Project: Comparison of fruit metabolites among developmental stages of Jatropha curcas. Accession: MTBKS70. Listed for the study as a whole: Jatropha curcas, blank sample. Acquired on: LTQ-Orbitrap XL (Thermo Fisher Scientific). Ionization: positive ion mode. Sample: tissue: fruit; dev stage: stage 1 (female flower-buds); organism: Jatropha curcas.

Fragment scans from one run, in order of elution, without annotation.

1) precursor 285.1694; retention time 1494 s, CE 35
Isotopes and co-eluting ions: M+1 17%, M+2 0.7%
       MZ INTENSITY
-------------------
 193.1203       100
 211.1225        76
 267.1572        45
 175.1358        26
 157.0839        12
 147.1952        11
 110.9199        10
 194.1821         8
 212.1552         8
 133.0886         6
  95.0172         5
 131.0487         4
 266.2504         3
 119.1264         3
 165.0269         3

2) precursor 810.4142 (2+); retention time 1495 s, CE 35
       MZ INTENSITY
-------------------
 736.5925       100
 680.0167        50
1164.4646        19
 737.5829        17
 788.0944        17
 681.0402        12
 666.0726        12
1165.4590        12
 802.1365         9
 723.1164         8
1065.4270         8
1221.5127         7
 722.4222         7
1222.5762         6
 793.3328         5
1066.4814         5
 789.0470         5
 994.4317         5

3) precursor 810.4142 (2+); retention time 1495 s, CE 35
       MZ INTENSITY
-------------------
 736.5563       100
 680.0823        51
 801.9966        26
 737.5533        21
1164.4194        16
 722.6077        13
 788.5528        12
1165.4783        11
 787.8447         8
 681.1310         8
 665.8834         7
1065.4460         7
1221.4418         7
 666.6448         7
1222.5015         6
 793.1227         5
 994.4442         5
 794.1126         4

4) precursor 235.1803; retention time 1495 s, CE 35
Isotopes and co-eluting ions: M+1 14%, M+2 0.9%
       MZ INTENSITY
-------------------
  86.0808       100
 166.0853        90
  87.0828        41
 151.1080        10
 221.0880         3

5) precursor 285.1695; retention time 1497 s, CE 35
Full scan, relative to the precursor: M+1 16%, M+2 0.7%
       MZ INTENSITY
-------------------
 193.1069       100
 211.1001        70
 267.1648        64
 175.1016        27
 157.1529        11
 110.9022         8
 266.3219         7
 147.0887         7
 194.1987         6
 212.1507         6
 133.0357         5
  95.0700         5
 249.2071         4
 131.0627         4
 165.1181         3
 268.1544         3
 243.1105         3

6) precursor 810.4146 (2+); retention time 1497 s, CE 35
       MZ INTENSITY
-------------------
 736.7493       100
 802.3320        60
 680.1782        60
 737.5454        24
1165.4775        19
 722.7797        19
1164.4342        16
 680.9753        15
 666.2089        15
 788.6349        14
 801.5607        10
1222.5576         9
1066.4233         8
1065.4176         8
 787.9639         6
1221.5140         6
1166.5629         6
 794.1375         5

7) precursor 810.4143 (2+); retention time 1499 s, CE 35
       MZ INTENSITY
-------------------
 736.5687       100
 680.0364        48
 802.0237        31
 737.5114        25
1164.4933        20
 722.5605        12
 787.8226        10
 681.0816        10
 788.6441        10
1165.5137        10
1065.4182         9
 666.5252         8
1221.4185         8
 665.8786         8
1222.6257         6
1066.4696         5
 801.2964         5
 793.6414         5

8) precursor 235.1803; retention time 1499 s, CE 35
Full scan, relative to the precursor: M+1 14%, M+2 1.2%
       MZ INTENSITY
-------------------
  86.0312       100
 166.1818        10
  87.0894         7

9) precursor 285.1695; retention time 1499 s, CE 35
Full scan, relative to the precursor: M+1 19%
       MZ INTENSITY
-------------------
 193.1201       100
 211.0906        93
 267.1647        78
 175.1420        19
 157.1221        10
 147.1764         9
 110.9229         9
 165.1489         6
 133.0778         5
 243.1518         4
 249.2110         4

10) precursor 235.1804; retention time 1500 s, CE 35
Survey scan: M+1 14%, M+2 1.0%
       MZ INTENSITY
-------------------
  86.0327       100
 166.0488        12
  87.0514         6

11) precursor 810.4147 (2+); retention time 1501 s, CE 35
       MZ INTENSITY
-------------------
 737.0261       100
 736.3084        80
 801.7740        50
 680.4824        48
 679.8042        37
1164.4363        32
 788.0383        23
1165.5010        20
 722.5980        20
 802.5443        13
1065.3856        12
 665.7790        12
1221.4862        12
 666.5870        11
 681.4079         9
 737.9886         8
 793.1473         8
 793.9491         7

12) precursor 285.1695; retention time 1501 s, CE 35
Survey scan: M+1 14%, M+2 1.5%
       MZ INTENSITY
-------------------
 267.1285       100
 193.1822        90
 211.1109        85
 175.0901        17
 164.9493         9
 147.1681         7
 243.1823         4
 111.0592         4
 133.1439         4
 225.1764         3

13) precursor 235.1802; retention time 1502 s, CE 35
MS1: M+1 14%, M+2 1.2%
       MZ INTENSITY
-------------------
  86.0693       100
 166.1128        10
  87.1028         7

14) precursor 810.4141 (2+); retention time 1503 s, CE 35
       MZ INTENSITY
-------------------
 736.5966       100
 680.6144        34
 801.9118        33
 679.8167        26
 737.5679        21
 788.0964        18
1164.4838        17
 666.0743        12
1165.5042        11
 723.1242        10
 722.3757         9
1221.4346         7
1065.3926         7
1222.5282         5
 789.0219         5
 994.3819         4
1066.4543         4
 792.8387         4

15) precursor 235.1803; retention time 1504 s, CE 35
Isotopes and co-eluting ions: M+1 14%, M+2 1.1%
       MZ INTENSITY
-------------------
  86.0427       100
 166.1156        11

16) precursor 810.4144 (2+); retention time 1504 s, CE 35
       MZ INTENSITY
-------------------
 737.0556       100
 736.3439       100
 680.5793        53
 801.8935        46
 679.8026        42
1164.4944        31
 788.0678        26
 666.0741        19
1165.4541        18
1065.4218        14
 723.1082        13
1221.4669        12
 722.3630        11
 738.1238        10
1066.3801         9
 789.0312         8
1222.5082         8
 794.0123         8

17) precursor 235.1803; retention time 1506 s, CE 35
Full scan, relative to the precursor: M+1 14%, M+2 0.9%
       MZ INTENSITY
-------------------
  86.0560       100
 166.0815        11

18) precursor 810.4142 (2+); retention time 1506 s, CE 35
       MZ INTENSITY
-------------------
 737.0250       100
 736.3383        80
 680.5474        48
 679.7973        42
 801.7623        38
1164.4747        26
1165.5098        17
 787.8466        15
 788.6488        14
 723.1705        14
1221.4846        13
 666.5960        13
 722.4354        11
1065.4312        11
 665.7851        11
 802.5477        10
1222.5193         7
 793.0702         7

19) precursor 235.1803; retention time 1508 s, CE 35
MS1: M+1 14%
       MZ INTENSITY
-------------------
  86.0504       100
 166.0643        11
  87.0339         6

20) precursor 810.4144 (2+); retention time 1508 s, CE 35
       MZ INTENSITY
-------------------
 736.5742       100
 680.0198        47
 801.7750        32
 737.5841        24
1164.4697        20
1165.4784        11
 722.6497        11
 666.0568        10
 787.8248         9
1221.4540         9
 788.6230         8
 680.8813         7
1065.4553         7
1222.5497         6
 802.5274         6
1066.5157         5
1166.5790         5
 793.8038         5

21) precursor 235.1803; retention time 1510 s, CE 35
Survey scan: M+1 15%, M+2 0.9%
       MZ INTENSITY
-------------------
  86.0418       100
 166.0628        11
  87.1039         7

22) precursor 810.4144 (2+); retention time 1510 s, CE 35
       MZ INTENSITY
-------------------
 736.6483       100
 680.5756        33
 802.1701        27
 679.8138        25
1164.4880        17
 788.0840        15
 737.4697        13
1165.5244        12
 722.6675        10
1065.4695         8
 665.8045         7
1221.4960         7
 666.5623         7
 738.1110         7
1066.4731         5
 793.1712         5
 728.1848         4
1222.4836         4

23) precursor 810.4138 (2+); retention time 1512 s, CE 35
       MZ INTENSITY
-------------------
 736.5556       100
 680.0212        50
 801.8058        25
 737.5034        24
1164.4735        20
 681.0397        16
 666.1097        14
 722.6261        14
 787.8606        11
1165.5492        11
 788.6423         9
1221.4795         8
1065.3912         7
 802.5906         7
1222.5087         6
 793.0530         5
 794.0952         5
1066.4712         4

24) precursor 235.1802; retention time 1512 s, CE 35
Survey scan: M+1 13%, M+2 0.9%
       MZ INTENSITY
-------------------
 166.1155       100
  86.0873        93
  87.0514        51
 151.0761        12

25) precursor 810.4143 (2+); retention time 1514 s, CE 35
       MZ INTENSITY
-------------------
 736.6169       100
 680.0377        49
1164.4886        18
 737.5991        16
 801.8106        15
 666.1142        14
1165.5396        13
 722.5488        13
 681.0800        10
 788.5706        10
 787.7912         9
1065.4788         8
 793.2235         8
1221.4695         7
1222.5322         5
1066.4375         5
 994.3692         4
 723.4047         3

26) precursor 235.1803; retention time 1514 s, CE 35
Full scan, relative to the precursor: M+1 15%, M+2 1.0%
       MZ INTENSITY
-------------------
  86.0455       100
 166.0939         9
  87.1104         6

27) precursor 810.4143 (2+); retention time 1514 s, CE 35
       MZ INTENSITY
-------------------
 736.8843       100
 680.5132        76
 736.2748        62
 802.5471        56
 801.8207        47
 737.5201        34
 679.7928        33
1165.4556        28
 788.4799        27
1164.4102        27
 666.2062        23
 722.6899        22
1065.3801        14
1222.5055        12
1221.4849        11
1066.4526         9
1166.5667         9
 794.0961         7

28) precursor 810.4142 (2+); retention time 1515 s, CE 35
       MZ INTENSITY
-------------------
 736.3893       100
 737.0654        87
 679.9088        54
 680.5195        43
1164.4061        28
 788.1159        25
 801.8681        24
 722.5779        21
1165.4717        19
 666.5491        15
 665.8712        13
1065.4194        12
1221.5316        11
1066.4625         9
1222.4824         7
 793.3472         7
 994.5406         7
 727.7036         7

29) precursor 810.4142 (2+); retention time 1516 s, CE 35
       MZ INTENSITY
-------------------
 736.8987       100
 680.4833        61
 736.2725        51
 802.4673        49
 801.8185        42
 737.5331        29
 679.7451        26
 788.4097        26
1164.4353        25
1165.5259        25
 722.6970        21
 666.5093        15
1222.4532        13
1065.4248        12
1066.4816        10
 665.8125        10
1221.5024         9
 793.6534         8

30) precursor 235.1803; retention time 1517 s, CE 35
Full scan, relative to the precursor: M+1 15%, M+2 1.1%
       MZ INTENSITY
-------------------
  86.0734       100
 166.1059        10
  87.0839         6

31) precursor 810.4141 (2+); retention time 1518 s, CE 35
       MZ INTENSITY
-------------------
 737.0104       100
 680.1409        66
 802.5251        39
 736.2990        33
 801.7919        32
1164.4161        18
1165.4657        18
 788.1844        16
 666.5475        13
 722.7018        12
 681.0816        11
1222.5193         9
1065.4333         8
 665.8362         8
1066.4207         7
 793.5298         6
1166.5114         6
1221.4565         6

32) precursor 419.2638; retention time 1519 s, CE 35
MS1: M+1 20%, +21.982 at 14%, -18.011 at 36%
       MZ INTENSITY
-------------------
 238.9905       100
 400.8994        73
 221.2045        37
 143.1757        23
 400.1465        17
 256.7734        17
 383.1962        17
 203.1308        15
 304.8632         8
 399.1897         7
 382.4682         6
 406.7551         5
 157.1921         5
 365.1820         4

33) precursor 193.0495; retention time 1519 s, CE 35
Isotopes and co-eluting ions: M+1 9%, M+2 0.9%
       MZ INTENSITY
-------------------
 132.9805       100
 174.0511        41
 165.0759        37
 175.0599        27
 150.0080        25
 178.0790        17
 137.0715        12
 163.9973        12
 171.0686        11
 147.1670         9
 117.0280         9
 134.0263         9
 150.9130         8
 161.0258         7
 146.0546         7
 171.9616         5
  80.9937         5
 173.1094         5

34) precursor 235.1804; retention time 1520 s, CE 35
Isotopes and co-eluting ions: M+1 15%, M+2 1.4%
       MZ INTENSITY
-------------------
  86.0370       100
 166.0689        87
  87.0858        45
 151.0711         9

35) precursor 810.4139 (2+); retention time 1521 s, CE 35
       MZ INTENSITY
-------------------
 736.5757       100
 680.0810        49
 737.5245        20
1164.4160        19
 722.6611        15
 801.7395        12
 681.0493        12
1165.4729        11
 788.5721         9
 666.5256         8
 793.6145         8
1065.4637         8
1221.4897         8
 665.8760         7
 787.8481         6
1222.5132         6
 728.1014         4
1066.4631         4

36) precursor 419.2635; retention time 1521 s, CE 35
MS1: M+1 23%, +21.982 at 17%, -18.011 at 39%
       MZ INTENSITY
-------------------
 238.9800       100
 400.8811        66
 221.1104        38
 143.0688        23
 400.1736        19
 383.2069        18
 256.8061        16
 203.2232        12
 304.9818         8
 399.1939         7
 406.7472         7
 157.1088         6
 365.1348         3

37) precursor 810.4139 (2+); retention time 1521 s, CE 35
       MZ INTENSITY
-------------------
 736.6293       100
 680.0882        44
 801.7798        22
1164.4888        17
 737.5727        16
 788.0292        16
1165.5122        11
 681.0121         9
 802.5090         8
 723.1754         8
1221.5000         8
1065.4492         7
 665.8597         6
 666.5593         6
 722.3433         5
1222.4966         4
 789.1811         4
1066.4617         4

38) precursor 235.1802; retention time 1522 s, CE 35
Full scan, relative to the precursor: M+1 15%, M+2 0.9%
       MZ INTENSITY
-------------------
 166.0702       100
  86.0397        98
  87.0753        50
 151.1470        13
 221.1246         3

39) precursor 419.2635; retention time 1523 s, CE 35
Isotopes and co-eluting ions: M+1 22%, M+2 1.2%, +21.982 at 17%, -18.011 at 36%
       MZ INTENSITY
-------------------
 238.9823       100
 400.9174        68
 221.0875        38
 143.1240        27
 400.2553        25
 383.1388        18
 406.7640        18
 304.9583        10
 399.2762         7
 257.0313         7
 157.1865         4
 373.3147         3
 396.0775         3

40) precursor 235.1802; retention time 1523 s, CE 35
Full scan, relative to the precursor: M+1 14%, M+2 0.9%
       MZ INTENSITY
-------------------
  86.0458       100
 166.1810         9
  87.0880         6

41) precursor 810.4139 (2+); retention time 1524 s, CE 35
       MZ INTENSITY
-------------------
 736.7126       100
 680.5333        38
 802.5044        33
 801.8134        30
 679.8124        20
 737.5346        19
1165.4679        16
1164.4470        15
 788.2134        12
 666.1330        12
 723.0609        10
1065.4158         8
1221.4878         7
1066.4895         6
1222.5577         6
1166.4929         5
 788.9442         5
 793.5910         4

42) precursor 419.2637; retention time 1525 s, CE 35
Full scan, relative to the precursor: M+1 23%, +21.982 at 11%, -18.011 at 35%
       MZ INTENSITY
-------------------
 400.8390       100
 238.9570        90
 221.0715        34
 383.1870        29
 143.1476        27
 406.6740        17
 203.2206        12
 256.9762        12
 305.1200         9
 399.4249         8
 373.2352         5
 384.8770         5
 407.9768         4
 382.3334         4
 396.1224         4
 398.2058         4
 157.1155         3

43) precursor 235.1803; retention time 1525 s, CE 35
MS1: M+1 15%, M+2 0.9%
       MZ INTENSITY
-------------------
  86.0492       100
 166.0427        10
  87.0969         6

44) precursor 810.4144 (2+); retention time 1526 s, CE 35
       MZ INTENSITY
-------------------
 736.8300       100
 680.5665        39
 801.8605        36
 802.5197        22
 679.8415        21
 788.2486        16
1164.5106        16
1165.5222        14
 722.7681        13
 666.4949        12
1065.4558         7
1222.4866         7
1221.4651         7
 793.6152         5
 736.1065         5
 665.7797         5
1066.4453         5
1166.4846         4

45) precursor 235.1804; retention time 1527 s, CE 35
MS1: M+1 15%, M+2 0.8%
       MZ INTENSITY
-------------------
  86.0894       100
 166.1130        11
  87.0791         6

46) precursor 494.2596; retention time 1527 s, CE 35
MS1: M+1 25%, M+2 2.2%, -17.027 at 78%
       MZ INTENSITY
-------------------
 306.9380       100
 153.1229        47
 475.4754        15
 458.7469        14
 306.2040        14
 163.0383        14
 331.1030        11
 289.1091         4
 440.7224         3

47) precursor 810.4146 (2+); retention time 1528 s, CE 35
       MZ INTENSITY
-------------------
 737.0670       100
 802.4899        41
 680.3732        40
 736.3212        39
 801.8044        29
 679.7657        20
1165.4821        19
 722.7275        19
 666.1409        18
 788.2291        17
1164.4492        16
 681.0317        10
1222.5946         9
1066.4882         8
1065.4122         8
1221.5154         7
1166.5135         6
 789.0341         5

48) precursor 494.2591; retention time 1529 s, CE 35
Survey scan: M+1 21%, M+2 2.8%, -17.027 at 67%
       MZ INTENSITY
-------------------
 306.9712       100
 153.1081        49
 306.2834        27
 162.9558        14
 458.5553        11
 331.1039        10
 288.9813         7
 324.9002         6
 459.2486         5

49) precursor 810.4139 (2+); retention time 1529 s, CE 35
       MZ INTENSITY
-------------------
 736.5865       100
 680.5076        30
 679.7972        28
 737.5698        23
1164.4175        18
 801.8896        17
 722.6403        14
 666.0752        13
1165.5494        12
 788.0920        12
1221.5414         8
1065.3462         7
 793.1602         5
1222.5425         5
 994.4028         5
1066.4299         4
 728.0209         4
 789.1793         4

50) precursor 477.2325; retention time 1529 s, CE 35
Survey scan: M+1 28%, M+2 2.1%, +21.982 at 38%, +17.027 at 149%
       MZ INTENSITY
-------------------
 307.0867       100
 153.0525        44
 306.3236        40
 458.9047        25
 163.0126        21
 288.8901         7
 181.0665         6
 458.0302         5
 440.3623         4
 441.1138         4
 457.1427         4
 271.1023         3
 145.0174         3

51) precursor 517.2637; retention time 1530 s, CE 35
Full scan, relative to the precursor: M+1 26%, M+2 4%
       MZ INTENSITY
-------------------
 211.1468       100
 481.1779        54
 499.1363        26
 175.0930        17
 193.1524        14
 480.5029         7
 463.2523         6
 498.4546         6

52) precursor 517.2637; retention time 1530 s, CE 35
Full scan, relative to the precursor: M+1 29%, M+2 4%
       MZ INTENSITY
-------------------
 211.0844       100
 481.0036        56
 193.1242        15
 175.1340        15
 498.9961        14
 463.0419         5
 306.9402         4

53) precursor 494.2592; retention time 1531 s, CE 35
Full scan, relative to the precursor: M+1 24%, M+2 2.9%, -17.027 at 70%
       MZ INTENSITY
-------------------
 306.9605       100
 153.1416        44
 306.2756        18
 475.4024        14
 331.1090        14
 458.9279        13
 162.9738        10
 289.1360         4
 440.7365         4
 324.7547         4

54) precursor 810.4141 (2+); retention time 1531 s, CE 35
       MZ INTENSITY
-------------------
 736.5676       100
 680.6234        31
 679.8040        26
 737.5194        20
1164.4298        19
 788.0479        16
1165.5001        14
 801.7787        13
 666.1262        13
 723.0820         8
1065.3850         8
 722.4030         7
1221.5422         6
1222.5852         5
1066.4500         5
 788.9437         4
 794.0565         4
 728.2110         3

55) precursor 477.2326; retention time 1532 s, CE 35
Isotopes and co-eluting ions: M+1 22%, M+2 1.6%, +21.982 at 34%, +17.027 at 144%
       MZ INTENSITY
-------------------
 307.0221       100
 459.1922        52
 153.1317        48
 163.0427        28
 181.1488        25
 306.3494        19
 441.0144        16
 458.3875        13
 288.9462         8
 237.0025         8
 423.1099         7
 324.8977         6
 460.2800         5
 279.1103         5
 271.0210         4
 397.3914         4
 416.9696         4
 367.2324         4

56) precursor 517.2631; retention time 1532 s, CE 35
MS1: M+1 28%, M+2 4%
       MZ INTENSITY
-------------------
 211.1082       100
 481.0212        52
 175.1261        14
 193.1182        13
 499.1630        13
 463.2358         4
 307.0793         3

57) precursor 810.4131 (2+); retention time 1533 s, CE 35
       MZ INTENSITY
-------------------
 737.0129       100
 736.3332        85
 679.8868        47
 680.5304        40
1164.4004        30
 801.8176        28
 722.6124        20
1165.4565        19
 666.5891        16
 787.8660        14
1221.4869        14
 665.8362        13
1065.3942        12
 788.5629        11
 793.3099         8
 723.5964         8
1066.4589         8
1222.4962         8

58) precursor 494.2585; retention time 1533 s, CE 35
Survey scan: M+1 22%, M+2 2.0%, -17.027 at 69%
       MZ INTENSITY
-------------------
 476.6987       100
 306.8944        64
 331.1115        27
 153.1846        24
 475.9196        11
 475.1670        10
 306.1326         7
 163.0485         7
 459.0762         6
 332.1239         4
 289.0523         4

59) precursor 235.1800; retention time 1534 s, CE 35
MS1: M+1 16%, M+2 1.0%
       MZ INTENSITY
-------------------
  86.1109       100
 166.0824        88
  87.0905        46
 151.0290        10

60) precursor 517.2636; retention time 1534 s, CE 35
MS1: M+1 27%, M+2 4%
       MZ INTENSITY
-------------------
 211.1248       100
 481.2063        48
 498.9390        19
 193.1691        15
 175.2119        13
 480.5461         9
 463.0904         4
